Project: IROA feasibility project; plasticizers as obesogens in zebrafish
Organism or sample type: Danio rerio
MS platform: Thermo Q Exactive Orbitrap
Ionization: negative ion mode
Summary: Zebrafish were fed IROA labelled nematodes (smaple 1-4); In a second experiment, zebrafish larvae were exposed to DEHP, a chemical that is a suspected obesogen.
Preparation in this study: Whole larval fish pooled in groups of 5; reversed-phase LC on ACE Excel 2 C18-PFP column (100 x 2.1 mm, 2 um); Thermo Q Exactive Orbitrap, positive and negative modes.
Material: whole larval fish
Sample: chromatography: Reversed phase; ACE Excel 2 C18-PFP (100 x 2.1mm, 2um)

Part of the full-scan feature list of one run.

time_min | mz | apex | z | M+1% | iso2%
0.69 | 113.035 | 8.9e4 | - | - | -
0.69 | 363.925 | 7.8e4 | - | - | -
0.69 | 251.958 | 7.6e4 | - | - | -
0.69 | 321.060 | 7.4e4 | - | - | -
0.69 | 110.899 | 7.4e4 | - | - | -
0.69 | 379.898 | 4.7e4 | - | - | -
0.69 | 508.814 | 4.7e4 | - | - | -
0.69 | 394.955 | 4.3e4 | - | - | -
0.69 | 316.981 | 4.1e4 | - | - | -
0.69 | 564.787 | 4.0e4 | - | - | -
0.69 | 183.963 | 3.8e4 | - | - | -
0.69 | 455.925 | 3.7e4 | - | - | -
0.69 | 138.915 | 3.5e4 | - | - | -
0.69 | 608.972 | 3.5e4 | - | - | -
0.69 | 329.040 | 3.5e4 | - | - | -
0.69 | 214.883 | 3.4e4 | - | - | -
0.69 | 550.769 | 3.1e4 | - | - | -
0.69 | 92.928 | 1.8e5 | - | - | -
0.69 | 259.941 | 1.8e5 | - | - | -
0.69 | 252.925 | 1.8e5 | - | - | -
0.69 | 310.901 | 1.3e5 | - | - | -
0.69 | 286.911 | 1.3e5 | - | - | -
0.69 | 181.966 | 1.2e5 | - | - | -
0.69 | 98.955 | 1.2e5 | - | - | -
0.69 | 357.918 | 1.1e5 | - | - | -
0.69 | 108.902 | 1.1e5 | - | - | -
0.69 | 210.931 | 9.8e4 | - | - | -
0.69 | 489.018 | 9.5e4 | - | - | -
0.69 | 252.905 | 9.4e4 | - | - | -
0.69 | 312.891 | 9.2e4 | - | - | -
0.69 | 212.887 | 9.1e4 | - | - | -
0.69 | 263.099 | 8.5e4 | - | - | -
0.69 | 353.095 | 7.6e4 | - | - | -
0.69 | 178.940 | 7.1e4 | - | - | -
0.69 | 586.994 | 6.7e4 | - | - | -
0.69 | 477.875 | 6.2e4 | - | - | -
0.69 | 372.858 | 5.9e4 | - | - | -
0.69 | 400.897 | 5.9e4 | - | - | -
0.69 | 364.889 | 5.7e4 | - | - | -
0.69 | 288.908 | 5.4e4 | - | - | -
0.69 | 504.989 | 5.3e4 | - | - | -
0.69 | 426.854 | 4.8e4 | - | - | -
0.69 | 430.834 | 4.8e4 | - | - | -
0.69 | 559.878 | 4.7e4 | - | - | -
0.69 | 349.965 | 4.6e4 | - | - | -
0.69 | 218.932 | 4.2e4 | - | - | -
0.69 | 510.859 | 4.0e4 | - | - | -
0.69 | 592.051 | 4.0e4 | - | - | -
0.69 | 138.980 | 3.8e4 | - | - | -
0.69 | 335.966 | 3.5e4 | - | - | -
0.69 | 235.985 | 1.9e5 | - | - | -
0.69 | 271.033 | 1.7e5 | - | - | -
0.69 | 384.035 | 1.6e5 | - | - | -
0.69 | 251.989 | 1.4e5 | - | - | -
0.69 | 271.004 | 1.3e5 | - | - | -
0.69 | 439.919 | 1.1e5 | - | - | -
0.69 | 476.958 | 1.0e5 | - | - | -
0.69 | 424.857 | 9.4e4 | - | - | -
0.69 | 169.994 | 8.4e4 | - | - | -
0.69 | 361.076 | 8.4e4 | - | - | -
0.69 | 296.894 | 8.3e4 | - | - | -
0.69 | 234.914 | 6.8e4 | - | - | -
0.69 | 388.942 | 6.7e4 | - | - | -
0.69 | 565.011 | 6.2e4 | - | - | -
0.69 | 338.988 | 5.8e4 | - | - | -
0.69 | 526.826 | 5.7e4 | - | - | -
0.69 | 537.896 | 5.0e4 | - | - | -
0.69 | 286.979 | 4.8e4 | - | - | -
0.69 | 478.875 | 4.8e4 | - | - | -
0.69 | 275.019 | 4.8e4 | - | - | -
0.69 | 228.077 | 4.4e4 | - | - | -
0.69 | 366.887 | 4.3e4 | - | - | -
0.69 | 312.025 | 4.2e4 | - | - | -
0.69 | 175.989 | 3.6e4 | - | - | -
0.70 | 319.962 | 1.7e5 | - | - | -
0.70 | 214.049 | 1.3e5 | - | - | -
0.70 | 79.956 | 1.3e5 | - | - | -
0.70 | 510.801 | 9.1e4 | 1 | 19 | 25
0.70 | 158.925 | 6.5e4 | - | - | -
0.70 | 164.000 | 6.1e4 | - | - | -
0.70 | 468.844 | 5.9e4 | - | - | -
0.70 | 387.009 | 5.6e4 | - | - | -
0.70 | 125.006 | 5.6e4 | - | - | -
0.70 | 347.000 | 5.4e4 | - | - | -
0.70 | 386.926 | 4.4e4 | - | - | -
0.70 | 284.842 | 4.3e4 | - | - | -
0.70 | 420.867 | 3.9e4 | - | - | -
0.70 | 648.742 | 3.7e4 | - | - | -
0.70 | 366.960 | 3.7e4 | - | - | -
0.70 | 214.960 | 3.6e4 | - | - | -
0.70 | 209.934 | 3.5e4 | - | - | -
0.70 | 289.033 | 1.7e5 | - | - | -
0.70 | 417.937 | 1.6e5 | - | - | -
0.70 | 288.997 | 1.4e5 | - | - | -
0.70 | 94.924 | 1.2e5 | - | - | -
0.70 | 349.018 | 1.1e5 | - | - | -
0.70 | 408.878 | 8.1e4 | - | - | -
0.70 | 294.004 | 7.5e4 | - | - | -
0.70 | 435.917 | 5.5e4 | - | - | -
0.70 | 182.013 | 5.4e4 | - | - | -
